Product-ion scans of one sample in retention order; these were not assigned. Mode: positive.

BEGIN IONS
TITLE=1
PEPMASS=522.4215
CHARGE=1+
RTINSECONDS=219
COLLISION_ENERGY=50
63.1448 62
65.8606 62
70.0647 68
78.3502 65
104.1071 453
106.2738 66
112.2971 70
228.4101 999
228.4406 131
292.1729 105
END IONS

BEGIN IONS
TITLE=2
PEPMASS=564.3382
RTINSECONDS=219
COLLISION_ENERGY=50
70.0651 431
71.9332 130
82.8247 137
133.3090 134
228.4170 999
274.4618 159
299.6840 142
END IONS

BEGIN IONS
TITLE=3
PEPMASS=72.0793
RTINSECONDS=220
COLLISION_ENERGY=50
55.0541 999
57.0572 138
72.0807 869
END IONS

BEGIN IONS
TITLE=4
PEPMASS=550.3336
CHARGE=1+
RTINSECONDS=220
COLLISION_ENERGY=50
63.9431 288
228.3415 285
228.4207 999
END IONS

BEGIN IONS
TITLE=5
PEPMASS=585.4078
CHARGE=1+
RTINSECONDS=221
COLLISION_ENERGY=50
228.4174 999
353.5820 55
END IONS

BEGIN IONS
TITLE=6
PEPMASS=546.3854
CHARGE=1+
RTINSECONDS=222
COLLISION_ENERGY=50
63.2455 77
228.4048 999
228.4370 469
267.1111 93
279.2645 86
END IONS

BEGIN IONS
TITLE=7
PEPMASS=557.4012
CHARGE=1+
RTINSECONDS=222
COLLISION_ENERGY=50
72.0808 863
86.0965 999
185.8105 585
280.0116 483
317.2624 558
END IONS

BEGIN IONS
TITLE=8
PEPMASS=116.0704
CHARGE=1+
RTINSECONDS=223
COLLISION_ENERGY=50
70.0650 999
116.0704 200
END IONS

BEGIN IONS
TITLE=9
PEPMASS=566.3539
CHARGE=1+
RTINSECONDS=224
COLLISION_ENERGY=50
63.5594 112
83.6960 130
108.3133 141
177.1046 132
225.0304 118
228.4248 999
263.7413 127
END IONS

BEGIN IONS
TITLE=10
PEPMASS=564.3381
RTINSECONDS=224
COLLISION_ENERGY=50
67.6131 88
68.0199 91
75.1760 95
168.0590 121
204.5775 85
228.4173 999
497.9492 101
END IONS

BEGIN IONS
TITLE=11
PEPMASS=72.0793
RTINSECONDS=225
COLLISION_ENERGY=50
55.0541 999
57.0572 141
72.0806 781
END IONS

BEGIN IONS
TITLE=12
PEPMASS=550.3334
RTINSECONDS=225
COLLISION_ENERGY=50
79.7677 132
114.5275 140
228.3722 225
228.4170 999
228.4663 172
331.0709 153
346.4239 145
END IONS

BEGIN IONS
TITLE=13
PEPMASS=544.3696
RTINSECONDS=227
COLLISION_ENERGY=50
60.9910 325
61.0286 395
62.9783 380
70.0651 999
93.9096 471
139.1373 416
321.7043 440
END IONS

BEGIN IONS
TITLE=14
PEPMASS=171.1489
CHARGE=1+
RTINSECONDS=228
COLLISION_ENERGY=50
43.8132 27
55.0540 153
61.3980 26
62.4081 26
64.8638 30
72.0807 999
88.6650 27
117.0361 27
END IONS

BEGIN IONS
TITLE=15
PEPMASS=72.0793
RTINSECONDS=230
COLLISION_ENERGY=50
55.0541 999
57.0572 158
72.0807 800
END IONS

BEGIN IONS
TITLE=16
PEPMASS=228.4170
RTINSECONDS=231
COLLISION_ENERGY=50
70.0650 999
86.0963 20
127.0865 22
211.1439 32
END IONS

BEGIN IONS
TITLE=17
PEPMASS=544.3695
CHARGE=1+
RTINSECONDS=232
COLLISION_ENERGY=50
70.0651 376
70.2123 219
73.0292 184
76.4155 174
77.7758 181
83.1102 170
157.3546 207
228.3997 474
228.4315 999
246.6174 213
248.4983 187
END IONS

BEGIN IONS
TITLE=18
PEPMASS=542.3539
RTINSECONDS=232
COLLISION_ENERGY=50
80.1559 198
81.9990 157
124.5525 168
228.3975 258
228.4282 999
327.0127 181
437.1564 161
END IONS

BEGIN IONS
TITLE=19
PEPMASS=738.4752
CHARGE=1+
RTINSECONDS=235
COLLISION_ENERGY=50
78.4160 87
79.7884 89
96.4621 85
110.6674 82
213.1228 106
228.4035 999
228.4364 586
282.1335 96
696.4436 107
END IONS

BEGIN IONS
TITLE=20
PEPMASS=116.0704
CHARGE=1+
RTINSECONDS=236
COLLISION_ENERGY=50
70.0650 999
116.0705 201
END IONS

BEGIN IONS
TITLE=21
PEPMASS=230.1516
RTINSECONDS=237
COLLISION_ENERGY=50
70.0650 999
71.0683 510
86.0965 30
END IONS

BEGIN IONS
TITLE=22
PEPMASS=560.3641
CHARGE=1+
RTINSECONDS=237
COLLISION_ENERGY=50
59.7469 301
70.0650 736
80.8117 299
124.7976 300
228.4016 999
228.4318 797
475.6395 356
END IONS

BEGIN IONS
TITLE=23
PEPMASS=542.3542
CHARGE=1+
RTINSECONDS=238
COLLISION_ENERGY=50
58.8106 183
75.1691 197
210.5833 173
228.3986 359
228.4295 999
269.5699 172
511.7007 187
END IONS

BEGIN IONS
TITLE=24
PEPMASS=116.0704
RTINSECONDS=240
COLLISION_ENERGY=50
70.0650 999
116.0705 204
END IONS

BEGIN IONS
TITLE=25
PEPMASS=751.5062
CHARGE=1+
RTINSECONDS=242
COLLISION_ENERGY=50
116.0703 217
147.0457 198
213.1229 999
704.0357 169
END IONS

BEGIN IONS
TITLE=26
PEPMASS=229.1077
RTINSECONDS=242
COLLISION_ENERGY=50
70.0650 999
END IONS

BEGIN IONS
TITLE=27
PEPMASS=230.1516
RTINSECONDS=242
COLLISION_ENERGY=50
70.0650 999
71.0683 500
END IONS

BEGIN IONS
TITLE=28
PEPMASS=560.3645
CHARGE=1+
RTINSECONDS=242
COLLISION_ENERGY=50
70.0651 999
94.0745 276
134.8656 240
248.2170 240
END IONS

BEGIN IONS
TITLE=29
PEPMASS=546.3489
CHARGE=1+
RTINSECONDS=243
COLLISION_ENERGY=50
70.0650 999
89.9906 568
97.9189 606
473.6679 661
END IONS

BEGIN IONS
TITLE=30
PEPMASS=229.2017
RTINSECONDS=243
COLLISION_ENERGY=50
70.0650 999
END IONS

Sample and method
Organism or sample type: Escherichia coli
Instrument: Thermo Orbitrap Exploris 240
Strain: clinical isolate
Material: culture supernatant
Dose: 4x MIC
Time: 4 h
Dataset: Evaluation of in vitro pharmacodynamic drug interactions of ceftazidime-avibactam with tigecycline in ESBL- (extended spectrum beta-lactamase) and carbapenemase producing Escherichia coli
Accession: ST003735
